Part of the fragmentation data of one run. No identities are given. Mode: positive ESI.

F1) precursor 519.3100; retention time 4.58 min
148.004:46, 447.294:80, 448.297:9, 484.250:6, 519.315:100

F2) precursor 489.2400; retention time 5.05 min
80.948:100, 411.196:9, 429.210:6, 447.241:7, 453.260:13, 465.254:10

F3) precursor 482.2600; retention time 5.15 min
53.927:4, 74.008:4, 75.027:32, 92.053:7, 93.070:5, 126.022:62, 151.076:100, 177.091:29, 191.107:71, 205.122:25, 209.132:6, 243.174:5, 330.363:5, 337.253:8, 357.243:9, 418.695:6, 428.299:13, 457.021:8

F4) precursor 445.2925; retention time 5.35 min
86.097:7, 106.032:6, 427.193:8, 445.292:100

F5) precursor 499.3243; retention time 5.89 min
76.051:1, 104.107:2, 115.037:23, 120.966:2, 126.022:2, 133.035:2, 186.788:2, 364.739:2, 407.230:2, 407.276:20, 408.288:2, 499.323:100

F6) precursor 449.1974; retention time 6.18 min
68.960:3, 136.932:7, 154.942:34, 172.952:76, 183.043:4, 190.963:26, 192.956:6, 210.969:41, 213.190:4, 228.979:41, 313.212:4, 431.185:5, 449.198:100

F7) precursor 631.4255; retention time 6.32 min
72.081:5, 84.081:5, 86.097:6, 311.278:4, 317.179:33, 335.190:100, 336.195:4, 353.202:21, 392.950:4

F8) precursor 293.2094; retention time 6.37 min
54.044:4, 55.904:5, 56.965:10, 57.070:6, 64.987:5, 66.094:5, 67.055:5, 79.055:7, 81.968:6, 109.101:8, 275.199:7, 289.916:7, 293.208:100

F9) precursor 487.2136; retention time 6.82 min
51.081:5, 72.076:5, 141.922:6, 168.957:27, 186.968:100, 199.819:7, 204.979:26, 224.983:10, 228.978:11, 242.995:16, 319.195:38, 337.206:38, 455.190:9, 473.195:51, 487.215:16

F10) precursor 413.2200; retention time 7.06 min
293.180:23, 311.190:100, 312.191:6, 329.201:15

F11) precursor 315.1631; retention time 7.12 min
56.965:12, 79.076:3, 165.030:3, 249.183:3, 315.163:100

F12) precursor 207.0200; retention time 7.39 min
113.964:4, 115.964:100, 133.975:37, 148.087:4, 165.114:10, 165.992:5, 184.002:12

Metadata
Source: Mus musculus
MS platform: Q Exactive
Extract: methanol-water (1:1)
Material: ileum
Method: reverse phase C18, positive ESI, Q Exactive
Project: ABX 3D Mouse Plates 1-16
Repository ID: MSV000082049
